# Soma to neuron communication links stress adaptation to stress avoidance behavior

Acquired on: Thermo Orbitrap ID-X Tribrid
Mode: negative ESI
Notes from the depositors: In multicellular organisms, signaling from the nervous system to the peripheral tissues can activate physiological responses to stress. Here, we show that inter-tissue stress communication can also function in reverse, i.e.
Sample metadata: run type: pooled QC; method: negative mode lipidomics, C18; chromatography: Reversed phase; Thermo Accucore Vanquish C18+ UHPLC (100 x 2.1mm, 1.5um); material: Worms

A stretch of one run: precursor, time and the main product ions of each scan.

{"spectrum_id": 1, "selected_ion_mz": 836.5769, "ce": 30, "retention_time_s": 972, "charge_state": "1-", "msms": [[187.9500, 3], [198.1291, 3], [216.9349, 4], [220.7506, 3], [305.2490, 100], [306.2516, 6], [466.3330, 8], [754.5732, 26], [755.5938, 5]]}

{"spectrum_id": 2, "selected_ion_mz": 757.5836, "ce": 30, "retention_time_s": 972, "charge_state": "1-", "msms": [[140.0134, 8], [168.0432, 17], [269.2480, 51], [281.2481, 51], [297.2789, 12], [305.2497, 12], [306.2515, 28], [307.2556, 22], [309.2797, 100], [373.8453, 6], [466.2926, 7]]}

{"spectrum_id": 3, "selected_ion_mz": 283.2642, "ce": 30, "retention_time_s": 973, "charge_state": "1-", "msms": [[177.9479, 1], [283.2642, 100]]}

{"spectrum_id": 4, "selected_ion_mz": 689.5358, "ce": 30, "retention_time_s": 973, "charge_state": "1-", "msms": [[74.8367, 100], [93.7160, 88], [99.6314, 90], [222.7768, 100]]}

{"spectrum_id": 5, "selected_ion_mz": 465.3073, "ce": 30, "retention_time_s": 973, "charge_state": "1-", "msms": [[59.0139, 100], [405.2880, 47], [430.6503, 16], [456.9908, 17]]}

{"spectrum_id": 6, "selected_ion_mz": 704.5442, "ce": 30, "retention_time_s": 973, "msms": [[116.9621, 88], [269.2503, 100]]}

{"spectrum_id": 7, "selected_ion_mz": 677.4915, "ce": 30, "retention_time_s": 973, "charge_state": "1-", "msms": [[95.2342, 85], [98.1427, 91], [119.4431, 85], [176.5503, 100], [344.2524, 90], [483.8319, 80], [507.9913, 99]]}

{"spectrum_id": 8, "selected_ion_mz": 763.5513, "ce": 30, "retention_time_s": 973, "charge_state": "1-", "msms": [[121.0294, 100], [129.9757, 6], [420.9851, 6], [471.7581, 5]]}

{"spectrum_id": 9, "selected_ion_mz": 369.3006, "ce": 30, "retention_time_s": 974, "msms": [[59.0139, 61], [65.0655, 24], [73.0298, 29], [87.0086, 28], [90.9700, 23], [125.0782, 25], [179.8212, 30], [364.8234, 24], [369.2957, 100]]}

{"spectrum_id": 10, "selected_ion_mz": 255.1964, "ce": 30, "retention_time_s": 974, "msms": [[87.0086, 8], [255.1976, 100]]}

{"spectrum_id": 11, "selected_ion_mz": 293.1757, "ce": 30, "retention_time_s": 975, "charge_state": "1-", "msms": [[186.0777, 35], [193.1605, 99], [249.1864, 68], [293.1776, 100]]}

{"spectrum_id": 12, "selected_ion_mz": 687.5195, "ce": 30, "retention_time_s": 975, "msms": [[75.9453, 35], [104.0103, 44], [521.4483, 36], [627.5764, 100]]}

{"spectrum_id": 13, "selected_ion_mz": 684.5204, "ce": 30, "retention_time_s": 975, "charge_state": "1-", "msms": [[81.1303, 90], [102.1482, 78], [125.7646, 100], [267.4140, 79], [458.0414, 98]]}

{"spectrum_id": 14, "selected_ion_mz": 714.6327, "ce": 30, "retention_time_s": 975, "msms": [[267.2329, 100], [268.2369, 8], [281.2487, 3], [446.3044, 4], [464.3145, 8]]}

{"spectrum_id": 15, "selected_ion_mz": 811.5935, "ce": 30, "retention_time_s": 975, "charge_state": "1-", "msms": [[88.8961, 3], [140.0114, 19], [419.9666, 3], [729.4673, 2], [729.5909, 100], [729.7563, 3], [730.5961, 13]]}

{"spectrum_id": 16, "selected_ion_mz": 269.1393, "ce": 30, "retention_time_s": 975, "msms": [[71.0413, 100], [161.2075, 89]]}

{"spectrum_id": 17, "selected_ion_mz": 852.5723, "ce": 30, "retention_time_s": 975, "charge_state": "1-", "msms": [[104.9653, 2], [129.1203, 2], [196.0385, 4], [279.2331, 100], [280.2375, 5], [295.2666, 7], [311.2953, 35], [424.3797, 3], [495.5375, 2], [508.3433, 4], [524.0734, 2], [721.5030, 2], [770.5733, 24]]}

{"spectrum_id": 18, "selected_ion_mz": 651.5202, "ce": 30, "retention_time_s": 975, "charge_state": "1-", "msms": [[76.5551, 89], [76.6432, 97], [81.3939, 93], [150.5761, 84], [158.9775, 87], [162.7116, 96], [181.3154, 100], [210.4113, 84], [215.8669, 93]]}

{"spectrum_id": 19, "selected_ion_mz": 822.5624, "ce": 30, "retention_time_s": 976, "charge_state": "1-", "msms": [[143.1339, 3], [279.1936, 5], [279.2327, 100], [280.2374, 6], [281.2482, 4], [293.2492, 9], [329.1281, 3], [460.3171, 5], [478.3311, 8], [539.8414, 3], [740.5604, 22], [741.5694, 5]]}

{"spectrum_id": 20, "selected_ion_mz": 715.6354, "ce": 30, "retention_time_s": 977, "msms": [[102.0458, 3], [113.0609, 3], [147.0141, 2], [253.2174, 18], [255.2333, 24], [267.2329, 100], [268.2364, 36], [281.2492, 28], [465.3203, 5], [466.3312, 5]]}

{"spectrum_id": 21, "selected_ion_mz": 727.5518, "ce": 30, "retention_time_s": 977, "msms": [[80.0989, 30], [94.9203, 29], [100.9342, 29], [269.2481, 50], [279.2338, 100], [281.2504, 66], [614.3682, 29], [667.5908, 32]]}

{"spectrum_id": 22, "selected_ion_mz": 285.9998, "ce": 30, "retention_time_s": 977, "msms": [[59.0140, 100], [86.6686, 27], [117.6591, 26], [124.1735, 26], [156.2289, 32]]}

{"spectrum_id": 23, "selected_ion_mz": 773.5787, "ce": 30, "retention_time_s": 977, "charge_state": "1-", "msms": [[118.0536, 23], [168.0435, 28], [279.2345, 81], [280.2368, 100], [281.2402, 69], [295.2651, 64], [296.2677, 74], [297.2706, 48], [312.2987, 50], [343.9613, 24], [346.8665, 23], [531.9370, 23], [711.2844, 23]]}

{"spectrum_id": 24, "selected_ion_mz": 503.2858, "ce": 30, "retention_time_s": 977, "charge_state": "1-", "msms": [[54.0499, 31], [59.0139, 100], [88.8625, 35], [190.9774, 30], [446.8799, 31]]}

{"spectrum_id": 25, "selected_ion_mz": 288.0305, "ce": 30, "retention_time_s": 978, "msms": [[59.0138, 100], [185.9632, 5], [203.9726, 10], [227.9731, 14], [228.9803, 3]]}

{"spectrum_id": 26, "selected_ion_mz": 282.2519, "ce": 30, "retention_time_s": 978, "msms": [[82.2876, 7], [82.6255, 7], [85.6501, 6], [99.0453, 9], [260.7920, 8], [282.2523, 100]]}

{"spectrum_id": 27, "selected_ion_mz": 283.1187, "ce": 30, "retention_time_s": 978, "msms": [[282.2519, 2], [283.1574, 1], [283.1960, 2], [283.2642, 100]]}

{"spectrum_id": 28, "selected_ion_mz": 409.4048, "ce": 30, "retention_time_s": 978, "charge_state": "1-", "msms": [[409.4050, 100]]}

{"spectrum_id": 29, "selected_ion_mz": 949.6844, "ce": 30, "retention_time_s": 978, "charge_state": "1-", "msms": [[105.5219, 4], [154.0273, 6], [276.6055, 3], [430.7928, 3], [949.6862, 100]]}

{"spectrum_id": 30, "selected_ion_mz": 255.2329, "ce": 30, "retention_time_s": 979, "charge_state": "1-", "msms": [[137.8501, 1], [255.2325, 100]]}

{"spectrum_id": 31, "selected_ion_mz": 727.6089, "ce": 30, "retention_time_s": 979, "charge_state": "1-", "msms": [[160.8811, 21], [269.2489, 43], [279.2333, 86], [281.2495, 100], [295.2649, 30]]}

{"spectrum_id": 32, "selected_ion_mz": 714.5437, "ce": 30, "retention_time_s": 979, "msms": [[82.9222, 5], [99.9137, 4], [158.9768, 6], [267.2330, 100], [267.2669, 4], [281.2490, 10], [446.3086, 9], [464.3162, 9], [714.5453, 11]]}

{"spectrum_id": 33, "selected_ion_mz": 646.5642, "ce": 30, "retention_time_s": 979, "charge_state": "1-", "msms": [[86.7413, 79], [139.9622, 82], [180.9076, 88], [186.7614, 98], [281.8894, 100]]}

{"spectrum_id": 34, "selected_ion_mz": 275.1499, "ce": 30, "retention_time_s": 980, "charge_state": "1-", "msms": [[59.0139, 100], [148.0113, 37], [167.0579, 37], [248.1999, 33], [275.1483, 83]]}

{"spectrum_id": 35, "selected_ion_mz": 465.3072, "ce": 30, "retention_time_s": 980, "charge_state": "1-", "msms": [[59.0138, 100], [61.9884, 19], [396.8534, 20], [405.2890, 41]]}

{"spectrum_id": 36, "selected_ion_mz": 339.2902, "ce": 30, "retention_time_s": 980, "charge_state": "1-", "msms": [[103.3828, 7], [339.2894, 100]]}

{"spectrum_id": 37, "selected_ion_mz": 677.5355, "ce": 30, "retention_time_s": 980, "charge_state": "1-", "msms": [[72.5273, 72], [79.5896, 74], [422.1898, 80], [599.3503, 100]]}

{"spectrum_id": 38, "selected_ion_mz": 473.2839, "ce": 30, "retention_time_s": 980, "msms": [[59.0138, 26], [87.0086, 7], [133.0141, 5], [286.7990, 6], [473.2820, 100]]}

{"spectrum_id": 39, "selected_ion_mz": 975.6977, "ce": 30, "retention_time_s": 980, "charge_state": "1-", "msms": [[141.0170, 100], [168.0437, 13], [348.3949, 8], [748.5812, 12], [770.5796, 14], [772.4263, 8], [774.6005, 9], [819.6588, 49], [820.6584, 11]]}

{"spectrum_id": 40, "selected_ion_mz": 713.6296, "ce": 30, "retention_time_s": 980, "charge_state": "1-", "msms": [[121.0295, 27], [179.0764, 14], [241.0761, 12], [267.2339, 100]]}
